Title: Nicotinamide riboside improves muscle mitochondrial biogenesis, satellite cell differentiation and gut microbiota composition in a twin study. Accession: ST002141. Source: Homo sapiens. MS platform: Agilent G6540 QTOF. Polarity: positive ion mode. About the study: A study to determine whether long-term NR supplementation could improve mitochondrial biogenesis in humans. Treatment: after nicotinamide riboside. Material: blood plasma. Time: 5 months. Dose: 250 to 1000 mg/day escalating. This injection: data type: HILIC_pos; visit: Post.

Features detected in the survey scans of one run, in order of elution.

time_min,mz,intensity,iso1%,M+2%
5.11,242.156,6.3e2,-,-
5.11,537.535,5.8e2,-,-
5.12,55.054,1.5e3,-,-
5.12,453.397,5.9e2,-,-
5.12,308.293,5.9e2,-,-
5.12,334.138,5.7e2,-,-
5.12,513.416,4.2e2,-,-
5.12,155.082,3.7e2,-,-
5.13,60.081,1.5e3,-,-
5.13,217.993,1.2e3,-,-
5.13,294.938,1.1e3,-,-
5.13,103.039,7.4e2,-,-
5.14,228.022,1.6e3,-,-
5.14,297.081,1.5e3,-,-
5.14,200.068,9.1e2,-,-
5.14,584.474,7.2e2,-,-
5.14,208.134,7.2e2,-,-
5.14,125.020,6.9e2,-,-
5.14,386.124,6.2e2,-,-
5.14,528.195,5.5e2,-,-
5.14,378.321,5.0e2,-,-
5.14,778.520,4.7e2,-,-
5.14,501.201,4.6e2,-,-
5.14,266.223,3.7e2,-,-
5.15,430.162,2.0e3,-,-
5.15,154.027,1.8e3,-,-
5.15,359.124,1.4e3,-,-
5.15,363.998,8.9e2,-,-
5.15,336.310,6.3e2,-,-
5.15,237.233,5.9e2,-,-
5.15,162.570,4.0e2,-,-
5.15,351.327,3.9e2,-,-
5.16,227.173,5.9e2,-,-
5.17,158.092,7.4e2,-,-
5.17,215.137,6.5e2,-,-
5.17,210.160,5.4e2,-,-
5.17,469.389,4.3e2,-,-
5.17,407.332,4.0e2,-,-
5.17,145.076,3.9e2,-,-
5.18,435.319,6.4e2,-,-
5.18,136.043,4.7e2,-,-
5.19,173.079,1.1e3,-,-
5.19,311.314,4.8e2,-,-
5.19,114.055,4.8e2,-,-
5.19,262.252,4.5e2,-,-
5.20,228.196,9.7e2,-,-
5.20,707.495,4.7e2,-,-
5.20,181.168,4.3e2,-,-
5.20,170.129,4.1e2,-,-
5.20,615.483,4.0e2,-,-
5.21,109.076,5.8e2,-,-
5.21,174.124,5.6e2,-,-
5.21,153.105,4.7e2,-,-
5.21,322.285,4.4e2,-,-
5.22,364.340,9.2e2,-,-
5.22,391.338,3.8e2,-,-
5.23,497.423,4.8e2,-,-
5.23,156.114,4.2e2,-,-
5.24,450.320,6.3e2,-,-
5.24,409.371,6.1e2,-,-
5.24,308.294,5.3e2,-,-
5.24,600.461,5.0e2,-,-
5.25,382.379,1.0e3,-,-
5.25,143.118,8.3e2,-,-
5.25,571.461,7.8e2,-,-
5.25,265.118,4.3e2,-,-
5.25,242.158,3.9e2,-,-
5.25,212.171,3.7e2,-,-
5.26,205.066,1.8e3,-,-
5.26,265.113,6.0e2,-,-
5.26,213.141,4.0e2,-,-
5.27,406.328,1.0e3,-,-
5.27,196.146,4.7e2,-,-
5.27,122.054,4.4e2,-,-
5.28,385.121,1.0e3,-,-
5.28,334.137,5.8e2,-,-
5.28,309.227,5.6e2,-,-
5.28,157.170,4.3e2,-,-
5.29,156.948,5.1e2,-,-
5.29,569.382,5.1e2,-,-
5.29,272.234,4.9e2,-,-
5.29,148.096,4.4e2,-,-
5.29,233.064,4.0e2,-,-
5.30,212.146,1.1e3,-,-
5.33,501.199,2.0e3,-,-
5.33,599.235,1.1e3,41,-
5.33,138.057,8.1e2,-,-
5.33,395.355,7.9e2,-,-
5.33,472.172,6.0e2,-,-
5.33,414.272,5.8e2,-,-
5.33,497.087,5.4e2,-,-
5.33,294.033,5.4e2,-,-
5.33,362.020,5.2e2,-,-
5.33,145.075,4.4e2,-,-
5.34,119.049,1.7e3,-,-
5.34,416.147,1.4e3,-,-
5.34,295.213,7.2e2,-,-
5.34,528.199,6.8e2,-,-
5.34,432.120,5.9e2,-,-
5.34,686.438,5.9e2,-,-
